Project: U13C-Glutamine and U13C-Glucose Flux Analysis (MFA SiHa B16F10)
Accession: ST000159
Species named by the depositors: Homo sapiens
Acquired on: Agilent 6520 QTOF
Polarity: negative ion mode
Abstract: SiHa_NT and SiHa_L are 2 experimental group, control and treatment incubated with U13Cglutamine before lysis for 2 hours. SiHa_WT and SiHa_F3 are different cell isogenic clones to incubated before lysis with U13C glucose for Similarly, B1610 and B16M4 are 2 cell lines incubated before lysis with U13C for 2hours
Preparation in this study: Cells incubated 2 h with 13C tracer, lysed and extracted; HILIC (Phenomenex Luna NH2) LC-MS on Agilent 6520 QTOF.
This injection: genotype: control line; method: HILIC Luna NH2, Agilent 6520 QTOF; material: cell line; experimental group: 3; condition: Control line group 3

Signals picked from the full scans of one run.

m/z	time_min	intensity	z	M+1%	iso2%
473.381	2.50	1.9e3	-	-	-
345.117	2.50	1.5e3	-	-	-
442.132	2.50	1.4e3	-	-	-
406.303	2.50	1.2e3	-	-	-
224.030	2.51	3.1e3	-	-	-
91.023	2.51	3.1e3	-	-	-
677.547	2.51	2.4e3	1	61	-
199.092	2.51	2.2e3	-	-	-
651.520	2.51	2.2e3	-	-	-
611.358	2.51	2.2e3	1	46	-
359.121	2.51	2.2e3	1	30	-
715.594	2.51	1.8e3	1	59	50
259.058	2.51	1.2e3	-	-	-
256.236	2.51	1.2e3	-	-	-
305.012	2.53	2.7e3	-	-	-
364.976	2.53	2.4e3	-	-	-
89.041	2.53	2.4e3	-	-	-
479.176	2.53	2.3e3	-	-	-
149.052	2.53	2.2e3	-	-	-
286.998	2.53	2.0e3	-	-	-
212.079	2.53	1.9e3	-	-	-
227.031	2.53	1.9e3	-	-	-
283.032	2.53	1.8e3	-	-	-
310.900	2.53	1.6e3	-	-	-
281.109	2.53	1.2e3	-	-	-
352.857	2.53	1.2e3	-	-	-
253.024	2.53	1.1e3	-	-	-
177.041	2.53	1.1e3	-	-	-
303.073	2.53	1.1e3	-	-	-
958.973	2.53	1.1e3	-	-	-
263.006	2.53	1.0e3	-	-	-
530.303	2.55	3.0e3	1	33	36
635.208	2.55	1.3e3	1	51	-
179.057	2.55	1.3e3	-	-	-
367.239	2.55	1.2e3	-	-	-
227.083	2.55	1.2e3	-	-	-
171.137	2.55	1.0e3	-	-	-
553.337	2.56	2.4e3	-	-	-
559.335	2.56	1.8e3	-	-	-
278.175	2.56	1.7e3	-	-	-
727.993	2.56	1.2e3	-	-	-
630.353	2.56	1.0e3	-	-	-
531.303	2.58	1.1e3	-	-	-
560.337	2.58	1.1e3	-	-	-
360.312	2.58	1.1e3	-	-	-
179.061	2.60	1.3e3	-	-	-
606.366	2.60	1.3e3	-	-	-
464.291	2.60	1.0e3	-	-	-
626.347	2.61	3.0e3	1	37	-
604.352	2.61	2.9e3	1	44	-
578.343	2.61	2.8e3	1	33	-
940.000	2.61	1.3e3	-	-	-
529.307	2.61	1.1e3	-	-	-
121.039	2.61	1.1e3	-	-	-
538.349	2.63	2.5e3	-	-	-
598.382	2.63	1.9e3	-	-	-
542.338	2.63	1.8e3	-	-	-
594.378	2.63	1.6e3	-	-	-
494.324	2.63	1.6e3	-	-	-
616.332	2.63	1.4e3	1	59	-
528.302	2.63	1.4e3	-	-	-
564.348	2.63	1.2e3	-	-	-
592.349	2.63	1.1e3	-	-	-
506.324	2.65	2.9e3	-	-	-
590.315	2.65	2.9e3	1	43	-
567.354	2.65	2.3e3	-	-	-
618.345	2.65	2.1e3	-	-	-
296.082	2.65	2.1e3	-	-	-
596.386	2.65	2.0e3	-	-	-
594.374	2.65	1.8e3	-	-	-
356.103	2.66	3.1e3	-	-	-
595.373	2.66	2.5e3	-	-	-
392.291	2.66	2.3e3	-	-	-
608.392	2.66	1.8e3	1	46	-
603.347	2.66	1.6e3	-	-	-
227.087	2.66	1.4e3	-	-	-
366.109	2.66	1.4e3	-	-	-
463.285	2.66	1.3e3	-	-	-
994.935	2.68	1.3e3	-	-	-
944.941	2.68	1.1e3	-	-	-
484.130	2.70	1.7e3	-	-	-
490.151	2.71	2.5e3	1	22	-
736.137	2.71	1.5e3	1	65	-
668.292	2.71	1.3e3	-	-	-
371.129	2.71	1.1e3	-	-	-
610.402	2.73	1.8e3	-	-	-
465.162	2.75	1.6e3	-	-	-
227.081	2.76	1.5e3	-	-	-
285.043	2.78	2.1e3	-	-	-
667.061	2.78	1.5e3	-	-	-
245.042	2.78	1.1e3	-	-	-
258.921	2.80	1.3e3	-	-	-
141.016	2.83	1.5e3	-	-	-
666.059	2.85	2.9e3	-	-	-
259.112	2.85	1.7e3	-	-	-
381.153	2.85	1.5e3	-	-	-
275.104	2.85	1.2e3	-	-	-
361.007	2.86	2.3e3	-	-	-
222.050	2.86	1.4e3	-	-	-
389.308	2.88	1.3e3	-	-	-
325.030	2.90	1.5e3	-	-	-
290.056	2.90	1.3e3	-	-	-
376.145	2.90	1.1e3	-	-	-
865.502	2.91	3.0e3	1	59	-
208.070	2.91	1.7e3	-	-	-
227.029	2.91	1.6e3	-	-	-
424.294	2.91	1.0e3	-	-	-
419.152	2.93	1.3e3	-	-	-
441.128	2.93	1.1e3	-	-	-
247.042	2.93	9.9e2	-	-	-
867.517	2.95	2.7e3	1	61	-
399.115	2.95	2.0e3	-	-	-
423.284	2.95	1.8e3	-	-	-
366.027	2.95	1.5e3	-	-	-
376.141	2.95	1.2e3	-	-	-
282.033	2.96	1.7e3	-	-	-
227.198	2.96	1.5e3	-	-	-
112.051	2.96	1.5e3	-	-	-
841.504	2.96	1.2e3	1	56	-
409.273	2.98	2.6e3	-	-	-
433.140	2.98	1.3e3	-	-	-
765.472	2.98	1.2e3	-	-	-
482.127	2.98	1.0e3	-	-	-
321.209	3.00	1.7e3	-	-	-
279.039	3.00	1.3e3	-	-	-
284.037	3.00	1.2e3	-	-	-
395.260	3.01	2.6e3	1	31	-
337.204	3.01	1.7e3	-	-	-
243.065	3.01	1.4e3	-	-	-
869.530	3.01	1.2e3	1	62	-
368.991	3.01	1.0e3	-	-	-
381.239	3.03	2.2e3	-	-	-
283.089	3.03	1.6e3	-	-	-
348.133	3.03	1.5e3	-	-	-
818.510	3.05	2.5e3	-	-	-
810.528	3.05	1.4e3	-	-	-
805.503	3.05	1.3e3	-	-	-
307.194	3.05	1.1e3	-	-	-
556.339	3.05	1.0e3	-	-	-
843.517	3.06	2.2e3	1	55	-
281.105	3.06	1.0e3	-	-	-
524.277	3.08	1.8e3	-	-	-
502.291	3.08	1.8e3	-	-	-
482.122	3.08	1.0e3	-	-	-
309.173	3.10	1.8e3	-	-	-
353.196	3.10	1.8e3	-	-	-
524.282	3.10	1.5e3	-	-	-
263.096	3.10	1.4e3	-	-	-
805.511	3.10	1.3e3	1	61	-
279.162	3.10	1.0e3	-	-	-
500.277	3.11	3.1e3	1	43	-
660.844	3.11	2.0e3	1	27	65
492.340	3.11	1.3e3	-	-	-
255.090	3.11	1.3e3	-	-	-
807.520	3.11	1.2e3	1	66	-
222.048	3.11	1.2e3	-	-	-
250.145	3.11	1.1e3	-	-	-
493.328	3.11	1.1e3	-	-	-
845.532	3.13	2.7e3	1	59	-
767.489	3.13	2.4e3	1	50	-
502.295	3.13	1.9e3	1	45	-
757.505	3.13	1.6e3	1	55	-
381.235	3.13	1.2e3	-	-	-
281.108	3.13	1.1e3	-	-	-
267.146	3.13	1.0e3	-	-	-
731.486	3.15	2.3e3	-	-	-
526.296	3.15	1.7e3	1	51	-
477.101	3.15	1.6e3	-	-	-
474.359	3.15	1.0e3	-	-	-
453.281	3.16	2.9e3	-	-	-
266.150	3.16	2.0e3	-	-	-
483.317	3.18	2.0e3	-	-	-
836.542	3.18	1.6e3	-	-	-
567.201	3.20	3.2e3	-	-	-
847.549	3.21	2.3e3	1	56	-
783.519	3.21	1.6e3	-	-	-
376.145	3.21	1.5e3	-	-	-
292.893	3.21	1.0e3	-	-	-
438.295	3.23	2.7e3	1	38	-
732.494	3.23	1.1e3	-	-	-
245.042	3.23	1.1e3	-	-	-
455.288	3.25	1.6e3	-	-	-
561.181	3.25	1.6e3	-	-	-
315.120	3.25	1.4e3	-	-	-
183.013	3.25	1.3e3	-	-	-
837.544	3.25	1.0e3	1	62	-
403.135	3.26	1.1e3	-	-	-
467.308	3.28	2.6e3	-	-	-
390.269	3.28	2.0e3	-	-	-
263.100	3.28	1.1e3	-	-	-
569.209	3.28	9.9e2	-	-	-
371.142	3.30	2.4e3	-	-	-
786.531	3.31	1.8e3	-	-	-
361.007	3.31	1.5e3	-	-	-
824.548	3.33	3.1e3	-	-	-
691.455	3.33	1.4e3	-	-	-
419.150	3.33	1.1e3	-	-	-
313.164	3.33	1.0e3	-	-	-
287.000	3.35	2.8e3	-	-	-
120.987	3.35	2.1e3	-	-	-
